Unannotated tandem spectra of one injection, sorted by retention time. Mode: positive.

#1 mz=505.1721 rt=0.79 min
[503.131:170], [502.163:101], [502.158:172], [486.178:102], [415.150:102], [385.081:132], [341.094:97], [337.169:101], [327.107:194], [326.117:161], [325.090:689], [317.179:106], [308.096:111], [306.193:109], [306.134:99], [304.141:144], [252.018:106], [250.074:128], [246.067:135], [234.071:116], [233.088:114], [225.106:97], [207.130:108], [206.104:114], [203.048:193], [177.017:102], [164.041:120], [163.970:97], [163.060:999], [145.049:95], [127.044:248], [124.038:130], [109.031:140], [101.026:99], [98.982:99], [91.038:290]

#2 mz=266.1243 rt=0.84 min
[266.125:999], [263.989:221], [259.137:233], [259.063:244], [249.115:309], [248.112:747], [246.135:259], [244.084:233], [242.998:294], [234.158:316], [233.089:240], [231.142:309], [230.103:480], [209.124:290], [200.041:225], [199.000:221], [193.053:225], [192.064:389], [191.106:393], [183.050:244], [182.078:351], [177.054:248], [169.093:275], [167.178:225], [154.056:263], [144.983:240], [136.066:252], [125.050:236], [123.114:244], [111.117:244], [110.981:244], [109.069:278], [99.044:225], [98.974:252], [95.085:217], [88.046:248]

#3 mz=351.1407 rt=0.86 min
[351.141:999], [349.194:142], [342.112:131], [333.304:191], [332.155:210], [327.166:191], [316.156:131], [311.083:180], [306.263:144], [305.075:127], [304.111:144], [272.068:168], [271.077:142], [268.156:172], [267.134:165], [243.125:125], [242.067:125], [239.082:202], [237.121:153], [235.038:148], [233.991:138], [230.103:140], [225.079:127], [199.067:140], [195.074:142], [190.059:165], [189.125:133], [183.107:133], [183.040:125], [181.078:135], [172.056:157], [171.117:161], [166.081:140], [165.128:148], [154.944:133], [133.085:142]

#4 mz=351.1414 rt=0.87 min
[351.141:999], [349.194:260], [346.195:118], [335.282:140], [333.300:206], [333.167:173], [303.105:108], [272.072:108], [271.100:122], [267.138:195], [261.064:110], [260.075:120], [239.091:153], [219.071:128], [216.086:136], [210.105:132], [210.076:122], [209.075:195], [203.050:136], [200.046:116], [197.128:108], [191.040:145], [189.032:128], [188.096:112], [186.146:130], [184.060:157], [183.102:114], [180.114:106], [175.104:122], [165.033:124], [163.063:110], [161.129:128], [143.108:144], [140.070:126], [123.081:126], [107.050:145]

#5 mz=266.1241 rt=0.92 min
[266.127:999], [259.067:179], [258.155:168], [250.160:182], [249.145:565], [249.118:235], [248.115:719], [247.047:210], [242.998:165], [219.262:168], [213.112:162], [207.147:174], [204.080:174], [201.009:165], [200.042:179], [196.091:151], [194.079:300], [188.112:187], [183.002:154], [179.073:151], [165.051:171], [158.993:165], [155.068:154], [153.051:174], [150.065:190], [149.137:185], [144.053:179], [143.105:179], [136.069:160], [133.101:196], [127.038:174], [113.066:179], [104.108:190], [101.064:274], [99.048:249], [97.102:204]

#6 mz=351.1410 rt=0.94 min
[351.143:999], [349.145:177], [344.691:106], [329.111:101], [322.654:151], [320.046:102], [310.964:108], [305.057:106], [286.087:114], [271.159:104], [263.082:104], [262.110:117], [258.088:147], [250.150:108], [239.131:104], [225.115:101], [217.089:102], [216.124:112], [206.116:101], [205.138:116], [205.089:127], [203.052:110], [200.047:125], [193.063:123], [190.102:102], [183.101:188], [173.027:140], [171.064:110], [157.084:119], [153.124:104], [151.100:231], [147.080:123], [135.087:116], [118.091:106], [87.099:136], [85.068:119]

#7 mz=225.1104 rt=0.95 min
[225.109:999], [222.009:210], [214.074:227], [209.155:340], [209.123:210], [209.102:231], [207.139:634], [206.104:323], [200.123:277], [195.099:231], [192.183:243], [192.059:231], [191.142:206], [189.130:277], [189.085:227], [188.089:294], [182.980:218], [180.141:214], [180.069:227], [174.035:416], [172.988:256], [167.066:285], [165.054:273], [164.959:252], [163.980:201], [163.035:218], [156.091:285], [155.028:256], [154.049:218], [151.111:277], [141.956:227], [132.080:235], [127.112:269], [125.096:281], [117.054:260], [107.086:227]

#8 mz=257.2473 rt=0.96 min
[257.244:999], [247.134:215], [240.154:222], [239.131:211], [235.160:265], [233.058:204], [224.087:304], [221.154:218], [221.118:208], [211.060:244], [206.027:215], [200.050:226], [199.118:236], [199.098:286], [195.135:244], [192.056:197], [191.039:208], [184.033:226], [177.115:236], [172.110:200], [168.995:226], [146.964:204], [145.045:240], [137.061:200], [123.081:200], [115.071:208], [113.058:283], [111.117:204], [109.098:261], [101.058:211], [99.046:200], [97.102:247], [97.030:211], [91.052:204], [89.060:197], [85.026:193]

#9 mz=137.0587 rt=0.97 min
[137.059:999], [122.053:72], [122.035:117], [121.102:81], [119.087:89], [114.970:70], [110.076:43], [110.057:76], [109.031:122], [95.049:81], [94.065:91]

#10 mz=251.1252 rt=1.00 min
[251.129:999], [247.963:164], [234.096:294], [233.160:484], [232.156:210], [230.102:187], [225.139:157], [223.098:174], [222.086:204], [221.009:187], [215.137:150], [215.064:197], [211.115:254], [210.076:187], [207.084:194], [204.029:214], [197.129:160], [193.127:214], [191.104:214], [191.068:150], [185.049:267], [184.052:187], [180.085:157], [179.071:224], [177.054:160], [174.080:190], [170.100:154], [167.150:217], [160.050:154], [149.035:220], [149.003:187], [143.105:224], [135.090:160], [128.987:230], [109.059:220], [107.085:170]

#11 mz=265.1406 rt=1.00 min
[265.142:999], [255.117:185], [249.145:148], [248.115:385], [245.157:135], [231.093:166], [229.033:146], [225.112:166], [219.015:148], [216.060:185], [212.935:143], [207.059:156], [200.036:172], [199.977:182], [193.063:151], [185.027:143], [183.094:133], [181.052:177], [179.070:143], [176.079:130], [176.050:135], [172.100:138], [169.102:151], [169.062:133], [167.106:146], [165.095:148], [161.073:187], [151.144:130], [149.093:130], [121.102:193], [120.082:169], [116.071:148], [111.010:130], [105.064:140], [95.047:156], [85.028:135]

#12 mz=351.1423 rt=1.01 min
[351.143:999], [349.197:309], [334.301:201], [315.160:300], [314.169:136], [311.038:129], [299.148:164], [268.136:134], [267.134:496], [261.048:127], [257.240:145], [257.007:141], [245.216:161], [239.109:152], [229.223:127], [227.037:148], [224.120:175], [220.102:145], [209.112:134], [201.036:148], [197.081:198], [194.071:148], [193.063:127], [181.088:131], [181.057:138], [174.080:180], [163.111:136], [155.110:138], [151.095:180], [142.129:173], [139.109:129], [138.887:127], [132.112:168], [127.038:136], [101.062:150], [91.041:150]

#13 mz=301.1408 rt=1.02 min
[301.144:568], [285.103:333], [282.148:333], [274.983:339], [271.084:459], [268.064:379], [263.082:390], [256.055:321], [247.191:339], [245.113:321], [244.034:316], [239.235:304], [219.073:390], [216.089:327], [209.077:390], [207.070:310], [203.062:511], [200.039:362], [188.077:672], [185.098:339], [185.060:368], [183.092:465], [179.083:333], [149.061:316], [145.064:344], [139.091:333], [137.062:999], [121.065:333], [118.086:316], [114.092:379], [110.072:321], [109.102:310], [98.067:362], [97.063:304], [86.098:316], [85.026:477]

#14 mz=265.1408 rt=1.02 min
[265.143:999], [253.168:160], [249.141:180], [249.111:246], [249.069:202], [248.113:394], [247.119:138], [247.069:157], [246.098:140], [244.047:160], [237.198:241], [233.887:148], [229.145:140], [206.984:157], [204.137:160], [204.111:143], [203.087:155], [195.046:162], [193.060:165], [183.096:140], [177.101:140], [177.049:138], [173.061:165], [167.096:212], [163.065:167], [152.985:157], [149.023:145], [139.073:197], [136.076:135], [134.095:135], [127.038:135], [118.043:162], [113.054:140], [111.080:135], [111.050:197], [107.087:197]

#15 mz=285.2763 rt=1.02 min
[285.278:476], [268.257:341], [268.143:306], [267.150:364], [266.139:999], [238.077:370], [233.222:329], [218.054:400], [216.996:317], [207.039:317], [206.977:353], [196.989:470], [196.036:335], [195.007:376], [187.056:353], [183.102:306], [179.182:306], [173.132:300], [171.032:364], [167.072:329], [165.095:382], [164.151:317], [162.961:300], [156.144:353], [155.028:429], [151.073:341], [148.969:300], [145.110:394], [144.959:311], [143.039:341], [125.092:317], [110.011:388], [106.048:306], [103.076:347], [101.058:300], [97.069:323]

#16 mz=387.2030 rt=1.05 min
[385.289:310], [385.186:372], [380.158:350], [339.067:322], [327.087:316], [323.151:356], [280.123:310], [275.973:401], [274.067:322], [265.059:344], [260.079:350], [259.143:310], [255.108:333], [253.098:327], [246.051:401], [230.139:457], [224.084:305], [208.140:581], [207.138:999], [205.082:333], [204.068:350], [203.058:390], [189.188:367], [189.130:451], [179.144:310], [172.043:401], [161.132:643], [156.081:378], [146.062:333], [123.085:626], [115.045:435], [113.060:435], [109.100:299], [107.049:412], [104.106:350], [103.072:322]

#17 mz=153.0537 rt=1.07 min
[153.055:999], [149.027:125], [139.051:173], [137.098:149], [135.988:165], [135.083:138], [133.041:125], [131.022:138], [130.940:186], [130.022:162], [128.961:90], [125.058:337], [123.039:133], [122.028:223], [111.006:151], [109.098:130], [107.088:205], [107.052:218], [106.990:146], [101.034:194], [97.032:162], [96.077:112], [93.067:122], [93.033:300]

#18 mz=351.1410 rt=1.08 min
[351.142:999], [349.134:86], [335.286:122], [334.158:135], [333.287:169], [333.215:90], [333.159:122], [333.119:86], [332.131:148], [317.228:97], [317.179:86], [315.152:167], [304.131:96], [282.063:105], [267.133:143], [264.095:87], [251.009:87], [221.127:118], [209.164:100], [209.132:87], [208.035:112], [202.128:108], [196.058:87], [195.122:118], [193.067:109], [190.044:93], [188.082:112], [174.989:84], [167.070:95], [163.070:89], [151.063:87], [151.032:92], [137.058:92], [127.038:100], [115.111:86], [113.132:90]

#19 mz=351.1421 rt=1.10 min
[351.141:999], [349.200:205], [343.124:104], [336.163:108], [333.301:110], [328.080:97], [315.157:181], [311.213:118], [292.080:99], [273.186:110], [272.065:97], [271.087:163], [264.112:115], [264.073:101], [246.010:128], [239.122:101], [239.088:159], [222.097:108], [215.146:123], [209.092:111], [203.055:113], [195.136:139], [187.089:123], [185.014:132], [183.102:166], [170.059:101], [169.085:97], [155.020:108], [154.061:97], [153.135:128], [149.083:128], [141.164:101], [139.074:96], [113.134:96], [111.042:103], [108.089:121]

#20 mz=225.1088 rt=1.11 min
[225.109:999], [223.089:216], [209.178:204], [209.153:491], [209.119:404], [209.086:196], [208.139:507], [208.055:272], [207.137:456], [207.067:220], [203.040:268], [193.069:216], [192.073:280], [191.146:436], [189.133:220], [188.101:204], [183.096:252], [181.044:232], [179.123:188], [175.073:356], [167.105:416], [163.100:228], [149.129:364], [149.096:376], [148.051:180], [137.098:212], [136.043:212], [133.068:192], [128.982:216], [127.076:180], [123.085:196], [121.100:212], [107.048:212], [99.083:284], [99.044:240], [97.028:172]

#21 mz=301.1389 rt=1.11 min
[301.142:999], [299.146:197], [291.038:163], [285.281:160], [285.120:182], [247.141:228], [223.073:160], [221.068:204], [219.016:188], [214.173:163], [214.080:250], [214.025:210], [210.082:163], [210.056:210], [209.152:160], [196.024:170], [191.030:185], [190.045:207], [187.148:166], [185.084:240], [183.096:170], [177.062:213], [173.058:163], [169.091:188], [169.054:166], [155.109:398], [151.073:166], [141.079:160], [139.034:179], [137.061:570], [127.112:179], [122.038:194], [121.027:197], [101.060:160], [99.046:160], [96.971:185]

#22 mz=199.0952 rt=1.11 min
[193.055:605], [189.016:557], [186.051:663], [183.093:634], [181.122:528], [180.081:586], [178.076:577], [176.016:577], [175.081:461], [173.087:605], [171.035:528], [170.033:615], [167.034:567], [163.068:528], [161.015:730], [155.069:999], [154.093:634], [153.093:654], [152.113:797], [152.069:480], [142.051:538], [141.095:663], [140.051:644], [139.084:673], [139.034:538], [137.972:702], [128.042:500], [123.048:480], [121.023:500], [119.015:538], [110.973:721], [107.046:557], [97.100:605], [97.063:500], [95.049:807], [86.060:586]

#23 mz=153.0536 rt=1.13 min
[153.055:999], [137.026:143], [134.112:344], [134.061:225], [130.015:339], [125.060:497], [124.086:263], [122.018:182], [116.869:416], [111.082:249], [107.084:511], [93.068:306], [93.033:296]

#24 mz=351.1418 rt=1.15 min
[351.142:999], [349.202:141], [344.141:117], [342.145:110], [335.285:117], [333.298:120], [333.204:86], [333.160:119], [327.162:86], [317.214:99], [315.152:113], [308.134:96], [306.159:98], [269.016:106], [268.074:91], [267.138:122], [266.099:112], [221.116:96], [221.073:86], [210.061:95], [199.974:93], [193.085:85], [193.057:96], [191.032:83], [187.061:95], [181.081:143], [171.066:88], [167.090:91], [155.104:146], [155.061:83], [139.037:89], [128.037:95], [127.038:91], [118.083:89], [111.077:91], [102.058:105]

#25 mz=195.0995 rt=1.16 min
[195.102:999], [193.102:236], [189.073:216], [187.061:291], [185.049:311], [179.104:181], [179.067:196], [177.109:216], [176.155:216], [169.098:191], [167.973:281], [167.088:191], [166.038:331], [159.116:266], [157.972:221], [155.107:196], [155.030:231], [154.071:311], [154.054:316], [153.051:221], [149.061:276], [137.077:206], [136.071:246], [135.080:196], [135.041:181], [126.043:211], [125.096:206], [125.054:241], [123.993:331], [109.069:201], [107.085:186], [91.039:246]

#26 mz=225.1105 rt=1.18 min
[225.110:999], [209.154:277], [209.115:194], [207.143:271], [206.103:184], [205.098:230], [195.018:187], [193.049:187], [192.075:214], [189.089:234], [184.063:214], [184.044:254], [178.082:204], [178.060:241], [173.037:210], [168.845:174], [167.131:237], [165.092:234], [163.112:180], [160.073:184], [159.069:194], [148.119:190], [143.112:220], [136.071:220], [136.052:271], [135.080:220], [129.092:180], [127.105:177], [124.044:214], [123.115:170], [123.046:190], [121.059:190], [107.085:190], [101.092:187], [93.072:194], [89.084:230]

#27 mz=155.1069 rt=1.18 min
[155.109:999], [144.058:518], [139.027:120], [138.101:462], [138.031:222], [137.062:379], [137.025:555], [127.114:758], [127.074:324], [126.054:379], [125.098:583], [125.018:370], [123.059:740], [118.043:638], [117.037:574], [114.090:194], [113.062:583], [112.085:462], [112.058:370], [111.048:333], [109.103:629], [99.042:611], [97.061:342], [95.084:842], [92.047:777], [85.028:388]

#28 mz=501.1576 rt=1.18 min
[501.157:999], [499.205:144], [499.160:189], [498.156:148], [486.165:122], [482.228:154], [423.164:112], [393.675:116], [392.111:128], [392.040:118], [385.042:162], [383.047:118], [380.107:124], [364.086:114], [360.106:118], [339.118:132], [321.036:114], [315.033:144], [302.140:154], [301.142:274], [299.131:118], [279.170:148], [274.093:110], [255.082:146], [241.130:179], [223.097:140], [221.053:114], [217.069:124], [215.184:124], [199.092:116], [193.046:128], [182.070:128], [163.133:132], [152.022:126], [145.088:132], [107.049:124]

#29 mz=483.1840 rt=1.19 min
[483.182:999], [464.225:185], [457.295:107], [456.721:113], [433.173:111], [365.081:103], [351.154:142], [351.124:107], [351.098:107], [324.106:126], [323.187:128], [323.129:120], [322.016:105], [317.986:107], [314.991:126], [302.057:113], [301.141:155], [291.092:103], [287.090:124], [284.160:119], [283.102:107], [282.103:119], [281.136:177], [265.148:122], [265.065:111], [260.155:115], [259.031:111], [217.089:107], [204.047:113], [190.061:107], [185.087:136], [162.076:101], [155.124:101], [154.118:109], [153.056:128], [133.050:126]

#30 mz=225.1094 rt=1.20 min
[225.111:999], [209.154:205], [209.115:110], [207.137:280], [207.099:253], [199.000:108], [192.070:193], [190.094:112], [185.046:122], [184.052:141], [181.120:122], [179.105:133], [167.142:110], [167.073:187], [166.072:124], [165.059:104], [163.057:126], [162.984:116], [161.134:108], [157.106:143], [150.097:116], [149.100:120], [149.059:137], [147.080:106], [139.072:118], [135.103:116], [135.076:118], [131.081:110], [129.990:108], [121.102:120], [114.090:211], [112.062:110], [99.044:133], [95.086:114], [86.060:106], [85.061:114]

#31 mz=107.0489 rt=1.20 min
[107.297:50], [107.086:352], [107.050:999]

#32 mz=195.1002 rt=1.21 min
[195.101:999], [192.964:145], [183.110:238], [181.898:200], [179.107:224], [179.073:162], [178.082:152], [177.088:179], [176.067:190], [175.091:224], [172.988:158], [170.973:207], [167.070:207], [167.036:131], [166.980:186], [164.041:245], [155.072:217], [153.054:220], [151.036:162], [150.095:152], [144.961:200], [137.058:196], [136.120:162], [136.092:176], [135.039:196], [133.068:127], [133.011:145], [125.058:224], [121.100:255], [119.087:169], [114.094:162], [107.050:238], [99.046:162], [89.058:227], [88.046:196], [79.054:141]

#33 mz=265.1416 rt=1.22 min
[265.139:999], [259.979:122], [249.145:212], [249.110:256], [248.116:166], [246.060:136], [243.008:150], [230.100:118], [225.109:120], [219.103:138], [205.121:148], [200.043:150], [193.060:305], [190.067:148], [181.057:240], [179.033:118], [171.079:129], [167.075:131], [166.074:145], [163.116:131], [161.028:155], [144.096:120], [141.093:143], [136.074:120], [129.058:205], [125.105:152], [122.029:161], [119.087:129], [115.075:148], [111.042:122], [106.053:127], [97.102:196], [97.028:131], [95.083:148], [91.056:131], [81.072:152]

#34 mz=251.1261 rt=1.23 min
[239.063:411], [236.103:387], [235.148:693], [235.023:540], [234.096:999], [234.018:532], [233.119:427], [232.115:636], [215.093:411], [199.065:403], [196.933:395], [195.065:379], [194.053:524], [193.085:419], [191.081:580], [189.133:491], [184.063:411], [183.150:379], [181.047:387], [177.057:395], [171.043:556], [165.023:395], [160.083:524], [159.059:645], [156.087:459], [153.046:403], [149.091:403], [149.001:540], [145.098:395], [143.020:475], [123.044:395], [121.058:540], [117.090:427], [99.050:790], [95.052:701], [94.070:693]

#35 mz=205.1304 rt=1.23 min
[205.128:847], [195.065:226], [194.067:242], [193.138:368], [193.063:442], [189.087:231], [188.069:999], [187.110:300], [187.073:547], [186.966:342], [186.121:289], [185.076:321], [184.058:237], [182.043:300], [178.113:237], [172.105:263], [171.095:247], [169.088:421], [160.093:252], [156.032:268], [151.071:237], [149.095:336], [149.027:221], [146.996:221], [146.059:289], [145.051:384], [144.082:315], [130.093:305], [130.013:268], [127.061:310], [127.036:279], [123.084:242], [117.067:389], [116.981:247], [107.049:268], [85.028:321]

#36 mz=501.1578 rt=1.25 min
[501.159:999], [499.224:134], [499.167:173], [494.724:123], [450.151:132], [423.160:121], [411.489:169], [367.097:132], [330.143:121], [325.120:123], [321.234:145], [319.182:123], [318.036:138], [305.078:154], [301.112:134], [296.110:136], [286.138:147], [282.083:132], [277.998:132], [272.070:147], [259.134:123], [259.092:128], [247.097:134], [242.110:128], [241.075:171], [237.039:145], [193.107:141], [193.063:136], [190.067:162], [166.015:151], [156.954:123], [154.093:143], [146.086:134], [137.028:121], [127.040:125], [83.083:119]

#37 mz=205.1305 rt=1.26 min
[205.130:999], [198.081:383], [194.067:321], [193.063:285], [192.089:347], [192.056:310], [189.128:300], [189.100:264], [188.069:787], [187.101:533], [186.119:269], [185.087:456], [179.017:264], [175.052:368], [169.124:321], [169.044:305], [165.061:264], [158.993:450], [155.077:305], [149.028:336], [148.099:269], [146.062:492], [144.083:300], [143.112:497], [137.030:357], [132.984:357], [130.084:321], [127.043:295], [118.043:378], [108.042:290], [107.050:269], [103.042:316], [98.978:321], [96.045:300], [89.938:357], [85.024:326]

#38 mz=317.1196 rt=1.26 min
[315.119:546], [309.672:467], [302.089:410], [299.152:439], [299.120:510], [282.103:402], [275.699:388], [252.103:510], [250.081:446], [232.046:402], [227.092:388], [221.050:496], [220.067:367], [211.126:367], [206.104:489], [199.098:381], [197.003:359], [196.105:618], [194.061:647], [193.044:697], [184.054:518], [178.063:431], [169.088:474], [168.084:467], [167.069:402], [165.112:359], [165.089:359], [165.059:568], [164.057:575], [162.036:402], [159.069:489], [157.084:999], [139.112:424], [123.114:395], [123.008:633], [112.056:453]

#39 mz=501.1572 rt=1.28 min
[501.155:999], [499.186:154], [482.171:140], [436.240:163], [430.137:168], [404.657:205], [353.079:151], [351.009:200], [340.133:146], [337.038:137], [336.093:191], [325.116:157], [323.101:223], [321.112:177], [313.240:157], [310.168:174], [308.103:137], [301.120:154], [283.146:146], [280.106:208], [267.157:211], [267.128:228], [260.990:134], [225.109:183], [218.975:140], [215.058:200], [211.962:177], [191.112:157], [179.086:134], [163.056:137], [155.035:148], [153.125:163], [150.043:183], [130.976:148], [107.052:163], [99.081:203]

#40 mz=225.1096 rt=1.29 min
[225.109:999], [209.166:156], [209.146:138], [207.138:279], [207.105:266], [206.126:132], [206.061:167], [204.066:169], [202.051:162], [195.040:151], [193.063:132], [191.142:154], [189.131:235], [183.100:318], [182.983:130], [182.094:127], [181.063:125], [178.058:125], [175.028:158], [168.102:154], [167.139:136], [167.071:134], [167.034:143], [166.092:125], [166.061:162], [160.086:127], [155.975:143], [147.119:171], [139.074:134], [137.058:145], [127.036:158], [125.098:123], [123.112:178], [123.081:167], [114.096:125], [109.100:143]

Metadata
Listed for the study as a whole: Homo sapiens, environmental samples
Mass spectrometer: maXis
Preparation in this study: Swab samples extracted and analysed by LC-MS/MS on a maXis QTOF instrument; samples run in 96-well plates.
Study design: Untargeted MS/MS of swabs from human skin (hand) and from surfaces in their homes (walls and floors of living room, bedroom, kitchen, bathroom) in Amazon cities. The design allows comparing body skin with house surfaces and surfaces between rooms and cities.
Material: house floor surface
Project: Amazon skin and environmental samples
